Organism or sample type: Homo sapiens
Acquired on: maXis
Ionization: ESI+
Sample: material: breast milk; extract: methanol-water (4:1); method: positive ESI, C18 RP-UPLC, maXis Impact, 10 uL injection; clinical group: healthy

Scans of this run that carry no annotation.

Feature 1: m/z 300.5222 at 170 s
strong (>30%): 197.103 214.132
medium (5-30%): 130.092 138.069 147.113 155.086 161.026 169.131 223.978 285.202

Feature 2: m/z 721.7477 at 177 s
strong (>30%): 110.073 116.070 120.079 129.102 185.095 226.118 240.134 339.204 468.244 602.822

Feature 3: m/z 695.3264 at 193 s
strong (>30%): 136.076 173.129 199.070 217.081 310.177 387.198 500.276 601.333 629.325 688.370

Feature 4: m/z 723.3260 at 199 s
strong (>30%): 102.055 175.120 183.149 211.146 310.174 500.279 540.266 629.325 716.357 717.359

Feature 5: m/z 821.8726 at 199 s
strong (>30%): 136.075 157.133 169.132 197.129 396.226 511.251 624.338 666.354
medium (5-30%): 201.123 772.387

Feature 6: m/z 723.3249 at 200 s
strong (>30%): 147.115 183.149 227.110 272.134 310.174 382.258 588.355 692.718 693.403 698.354

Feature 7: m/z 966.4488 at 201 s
strong (>30%): 213.088 231.096 310.176 326.172 413.201 540.270 542.248 560.257 655.327 966.445

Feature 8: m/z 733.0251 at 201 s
strong (>30%): 157.102 167.079 183.149 211.145 212.103 382.257 591.270 692.384 716.391 721.732

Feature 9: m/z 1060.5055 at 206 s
strong (>30%): 1060.512
medium (5-30%): 169.143 264.100 863.806 864.125 976.866 1036.013 1036.284 1036.529 1056.498

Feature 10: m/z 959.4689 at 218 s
strong (>30%): 211.144 286.176
medium (5-30%): 183.151 189.125 287.179 385.243 912.171
weak (<5%): 184.155 284.159 830.882

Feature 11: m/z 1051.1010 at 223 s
strong (>30%): 226.119 286.177 1051.102
medium (5-30%): 183.150 204.085 211.143 218.114 414.234 552.321 889.483

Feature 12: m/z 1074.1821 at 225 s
strong (>30%): 204.089 286.177
medium (5-30%): 126.053 138.056 168.066 186.077 211.144 287.193 680.345 1043.698

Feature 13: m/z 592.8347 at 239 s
strong (>30%): 120.080 197.103 217.132 226.119 244.165 245.129 339.202 444.238 507.226 582.355

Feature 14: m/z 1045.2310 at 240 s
strong (>30%): 169.135 243.108 298.178 372.153 426.236 448.230 485.234 598.318 784.940 862.479

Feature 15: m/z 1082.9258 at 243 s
strong (>30%): 169.133 197.128 205.119 356.188 426.238 485.234 598.315 784.947 862.473 1052.561

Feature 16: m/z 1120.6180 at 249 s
strong (>30%): 280.165 298.178 426.236 598.322 711.399 785.444 862.481 896.001 896.498 1120.608

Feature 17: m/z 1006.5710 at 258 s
strong (>30%): 244.129
medium (5-30%): 226.122 245.131 277.082 323.172 408.215 453.242 504.241 505.256 507.301

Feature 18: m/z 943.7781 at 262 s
strong (>30%): 205.116 211.145 228.133 280.164 298.174 299.170 412.254 525.348 572.326 572.831

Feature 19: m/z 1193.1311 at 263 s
strong (>30%): 138.056 168.066 204.086 366.139
medium (5-30%): 186.076 205.093 325.186 367.145 396.224 407.173

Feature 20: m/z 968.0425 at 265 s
strong (>30%): 197.128 226.118 230.112 280.166 298.175 325.187 522.797 523.293 608.376 729.401

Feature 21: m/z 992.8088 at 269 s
strong (>30%): 169.134 197.127 205.116 211.145 280.166 325.187 396.225 426.232 572.331 603.348

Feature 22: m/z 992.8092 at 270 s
strong (>30%): 169.133 197.129 205.119 280.167 396.223 426.234 572.329 572.826 729.404 862.477

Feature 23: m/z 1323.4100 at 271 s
strong (>30%): 1323.410
medium (5-30%): 197.128 325.189 396.224 424.254 495.293 509.309 608.373 622.392 721.459

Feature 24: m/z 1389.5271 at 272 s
strong (>30%): 183.149 211.143 213.160 226.118 310.213 354.174 423.296 453.246 552.312 1389.531

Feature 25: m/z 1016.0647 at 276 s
strong (>30%): 169.133 183.149 197.127 205.119 226.118 268.169 282.180 325.192 572.328 862.478

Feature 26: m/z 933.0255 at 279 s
strong (>30%): 110.070 183.152 211.144 226.120 326.208 484.794 507.222 640.369 640.878 753.433

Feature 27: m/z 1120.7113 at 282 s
strong (>30%): 183.148 211.144 226.119 245.126 268.165 318.147 340.160 367.233 410.240 566.330

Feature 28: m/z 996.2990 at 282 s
strong (>30%): 136.077 183.152 198.122 211.147 226.119 245.129 268.164 318.143 410.239 473.239

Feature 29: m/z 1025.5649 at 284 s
strong (>30%): 226.119 345.176
medium (5-30%): 115.086 183.147 245.129 248.125 318.150 346.182 780.416 914.009

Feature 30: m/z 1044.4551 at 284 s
strong (>30%): 136.077 183.150 185.128 211.144 226.119 233.127 245.128 323.171 332.164 453.244

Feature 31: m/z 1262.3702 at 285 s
strong (>30%): 183.150 211.144 226.118 268.165 410.239 453.245 566.329 1071.562 1072.056 1072.559

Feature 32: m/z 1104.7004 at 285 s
strong (>30%): 183.149 211.144 226.118 268.165 340.162 410.239 473.241 566.330 1071.551 1072.057

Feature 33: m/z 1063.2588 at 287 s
strong (>30%): 226.119 345.177
medium (5-30%): 183.149 227.120 327.167 328.153 346.179 436.255 555.310 780.420

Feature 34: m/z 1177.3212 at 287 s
strong (>30%): 211.143 226.119 268.164 318.145 340.162 410.240 566.327 1071.558 1072.054 1072.558

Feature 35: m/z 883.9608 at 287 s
strong (>30%): 120.080 136.076 183.148 198.124 211.144 226.118 245.129 268.165 340.165 566.327

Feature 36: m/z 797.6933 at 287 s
strong (>30%): 183.149 211.143 226.118 345.177
medium (5-30%): 217.133 227.100 227.122 327.168 550.300 598.298

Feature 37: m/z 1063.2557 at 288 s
strong (>30%): 226.119 345.176
medium (5-30%): 183.147 211.146 346.177 436.252 437.257 555.317 697.370 780.423

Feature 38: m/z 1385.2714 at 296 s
strong (>30%): 204.087 226.118 345.178 780.426
medium (5-30%): 183.146 328.149 346.176 436.256 555.318 1385.265

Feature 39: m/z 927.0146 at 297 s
strong (>30%): 226.118 345.177
medium (5-30%): 110.070 183.149 198.123 211.145 346.182 436.256 507.220 640.368

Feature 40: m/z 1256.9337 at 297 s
strong (>30%): 183.149 211.144 226.119 410.242 436.255 566.328
medium (5-30%): 227.120 366.139 438.238 473.236

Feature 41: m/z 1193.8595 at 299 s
strong (>30%): 183.149 211.143 226.119 436.252
medium (5-30%): 268.165 323.169 327.165 410.242 453.242 480.317

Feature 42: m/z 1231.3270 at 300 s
strong (>30%): 226.118 323.173 366.142 436.256
medium (5-30%): 183.146 211.148 327.166 470.239 598.296 624.372

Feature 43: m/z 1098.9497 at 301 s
strong (>30%): 211.144 226.120 436.251
medium (5-30%): 183.151 268.128 286.140 323.173 327.168 354.178 507.220

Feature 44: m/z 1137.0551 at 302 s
strong (>30%): 183.149 226.119 436.252
medium (5-30%): 115.085 169.134 211.148 309.156 323.171 340.195 453.244

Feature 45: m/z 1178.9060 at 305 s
strong (>30%): 226.118 341.182
medium (5-30%): 183.148 198.124 211.144 323.171 327.169 342.182 436.256 511.289

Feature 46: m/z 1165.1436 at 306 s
strong (>30%): 183.149 211.143 226.119 345.177 436.254
medium (5-30%): 227.122 323.169 511.288 624.371 640.881

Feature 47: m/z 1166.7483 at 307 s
strong (>30%): 183.151 211.145 226.118 323.172 345.178 436.257 470.245 640.377
medium (5-30%): 598.298 624.378

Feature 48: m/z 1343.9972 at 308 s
strong (>30%): 438.234
medium (5-30%): 226.120 268.127 286.140 323.171 341.180 381.220 436.255 439.241 624.375

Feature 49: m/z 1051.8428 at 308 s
strong (>30%): 183.149 203.121 211.145 226.118 323.171 354.178 436.255
medium (5-30%): 197.130 511.288 624.369

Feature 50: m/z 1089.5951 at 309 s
strong (>30%): 183.148 211.143 226.119 268.130 286.140 381.213 436.256
medium (5-30%): 323.171 354.177 399.224

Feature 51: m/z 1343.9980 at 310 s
strong (>30%): 226.116 438.234
medium (5-30%): 138.057 268.128 323.174 381.210 382.214 410.248 439.236 440.242

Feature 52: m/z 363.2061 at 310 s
strong (>30%): 237.102
medium (5-30%): 183.066 201.078 219.092 238.101 255.111
weak (<5%): 184.982 219.929 220.097 240.944

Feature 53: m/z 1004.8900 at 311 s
strong (>30%): 183.147 198.125 211.141 226.119 268.130 286.140 381.212 507.226
medium (5-30%): 339.204 399.226

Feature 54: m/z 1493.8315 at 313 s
strong (>30%): 226.118 268.128 286.141 371.225 381.211 399.225 436.258 624.369
medium (5-30%): 327.164 1293.028

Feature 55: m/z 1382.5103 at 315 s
strong (>30%): 367.234 410.239 473.246 566.330 578.301 961.468 1284.692 1363.726 1364.724 1365.721

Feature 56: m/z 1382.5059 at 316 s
strong (>30%): 226.118 268.164 367.235 410.236 453.244 465.211 578.299 1363.720 1364.734 1365.727

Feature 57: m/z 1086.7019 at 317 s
strong (>30%): 183.150 211.144 226.119 268.128 286.140 323.172 381.215 399.224 436.254
medium (5-30%): 327.173

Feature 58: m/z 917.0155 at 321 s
strong (>30%): 169.131 183.149 211.145 217.132 226.118 354.181
medium (5-30%): 197.130 228.130 533.306 624.378

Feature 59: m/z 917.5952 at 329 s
strong (>30%): 226.119
medium (5-30%): 101.072 183.147 211.142 323.170 448.220 453.244 604.326 640.387 862.520

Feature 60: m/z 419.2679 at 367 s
strong (>30%): 247.122 265.132
medium (5-30%): 211.100 229.109 266.136 283.142
weak (<5%): 230.117 248.122 401.252 419.272

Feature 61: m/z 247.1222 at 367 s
strong (>30%): 229.110 247.121
medium (5-30%): 132.962 146.996 165.066 207.114 211.103 213.079 213.135 231.144

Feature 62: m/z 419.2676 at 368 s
strong (>30%): 247.122 265.133
medium (5-30%): 211.102 229.111 248.126 266.133 283.143
weak (<5%): 284.144 401.258 419.269

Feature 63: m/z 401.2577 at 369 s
strong (>30%): 247.121 265.132
medium (5-30%): 211.100 229.110 247.085 249.154 266.132 267.123 283.148
weak (<5%): 163.149

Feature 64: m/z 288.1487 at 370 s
strong (>30%): 247.122 265.132
medium (5-30%): 145.032 190.960 211.103 226.023 229.110 248.122 250.154 266.133

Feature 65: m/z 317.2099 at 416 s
strong (>30%): 275.153 293.164
medium (5-30%): 149.062 239.131 257.142 276.153 279.139 294.166 311.177
weak (<5%): 277.144

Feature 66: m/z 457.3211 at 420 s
strong (>30%): 275.153 293.164
medium (5-30%): 239.131 257.143 276.155 277.183 294.167 311.171
weak (<5%): 240.136 258.147

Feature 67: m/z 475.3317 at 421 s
strong (>30%): 275.154 293.162
medium (5-30%): 239.131 257.142 258.147 276.161 294.169 311.184
weak (<5%): 271.099 277.162

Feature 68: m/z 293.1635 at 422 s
strong (>30%): 257.139 275.152
medium (5-30%): 239.129 276.154
weak (<5%): 141.008 172.087 174.104 178.043 258.148 275.339

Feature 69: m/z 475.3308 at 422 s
strong (>30%): 275.153 293.164
medium (5-30%): 239.135 240.138 257.142 258.150 276.153 294.161 311.177 427.064

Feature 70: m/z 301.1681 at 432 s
strong (>30%): 265.149 283.162 301.169
medium (5-30%): 141.017 163.022 229.212 266.152 284.161 286.131 299.152

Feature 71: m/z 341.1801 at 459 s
strong (>30%): 341.177
medium (5-30%): 105.004 132.978 165.005 168.012 189.042 202.047 207.033 223.066 339.180

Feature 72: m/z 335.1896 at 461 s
strong (>30%): 317.178 335.191
medium (5-30%): 140.984 157.015 161.012 165.004 167.000 185.015 187.006 333.154

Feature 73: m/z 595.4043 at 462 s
strong (>30%): 317.180 335.190
medium (5-30%): 318.182 336.194
weak (<5%): 301.204

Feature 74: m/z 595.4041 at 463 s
strong (>30%): 317.179 335.190
medium (5-30%): 318.183 336.194
weak (<5%): 301.204 319.156 319.201 337.194 353.202

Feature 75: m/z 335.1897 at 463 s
strong (>30%): 317.177 335.190
medium (5-30%): 130.999 140.982 142.998 185.013 189.007 211.026 318.182 333.154

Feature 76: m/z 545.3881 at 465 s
strong (>30%): 317.179 335.190
medium (5-30%): 318.182 336.193
weak (<5%): 240.104 301.204 319.203 358.206 477.090 529.469

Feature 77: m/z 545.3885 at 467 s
strong (>30%): 317.179 335.192
medium (5-30%): 184.076 270.316 318.187 336.193 337.197 353.192
weak (<5%): 320.990 543.503

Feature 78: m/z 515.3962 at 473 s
strong (>30%): 112.029 223.050 231.143 331.217 350.261 387.243
medium (5-30%): 131.001 167.024 350.762 405.254

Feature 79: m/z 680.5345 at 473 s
strong (>30%): 353.267
medium (5-30%): 231.143 350.259 354.272
weak (<5%): 112.029 223.049 350.759 387.243

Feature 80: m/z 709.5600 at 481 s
strong (>30%): 353.266 379.284
medium (5-30%): 354.271 380.289
weak (<5%): 115.963 313.277 343.197 357.234 365.103 428.325

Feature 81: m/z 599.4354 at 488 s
strong (>30%): 337.206
medium (5-30%): 319.197 320.203 338.209 355.215 356.221
weak (<5%): 184.074 321.225 339.218

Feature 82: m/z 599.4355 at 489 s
strong (>30%): 337.206
medium (5-30%): 319.197 320.199 338.211 355.219
weak (<5%): 356.221

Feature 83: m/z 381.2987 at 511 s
strong (>30%): 131.000 170.996 172.991 174.990 185.011 189.008 191.002 199.027 203.023
medium (5-30%): 167.033

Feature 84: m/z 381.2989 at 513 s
strong (>30%): 170.995 174.989 176.985 185.010 189.005 191.003 195.069 199.027 201.024 203.021

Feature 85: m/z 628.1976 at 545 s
strong (>30%): 223.065 225.044 299.062 355.071
medium (5-30%): 224.063 267.007 285.015 356.072 357.071 359.028

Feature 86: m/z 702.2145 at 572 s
strong (>30%): 184.074 223.064 285.012 299.063 355.071 356.073 359.027 371.103
medium (5-30%): 225.043 429.089

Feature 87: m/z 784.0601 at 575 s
strong (>30%): 184.074
medium (5-30%): 185.078 603.536
weak (<5%): 86.100 125.001 331.225 389.255 601.530 602.535 679.464

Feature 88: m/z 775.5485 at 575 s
strong (>30%): 184.075
medium (5-30%): 115.075 117.091 389.264 447.297 505.330 563.371 564.390 633.586 634.592

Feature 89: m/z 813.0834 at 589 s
strong (>30%): 184.071
medium (5-30%): 117.094 233.176 389.255 447.296 505.351 563.379 619.403 621.423 795.543

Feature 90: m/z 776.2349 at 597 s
strong (>30%): 223.064 285.009 299.064 355.070 356.071 359.030 371.101
medium (5-30%): 225.043 357.069 429.089

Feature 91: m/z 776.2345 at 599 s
strong (>30%): 223.066 299.064 355.072
medium (5-30%): 225.047 285.007 356.076 359.031 360.029 371.105 429.093

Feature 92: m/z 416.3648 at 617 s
strong (>30%): 151.076
medium (5-30%): 150.068 152.081 191.108 416.365
weak (<5%): 107.048 122.074 149.100 164.080 177.091
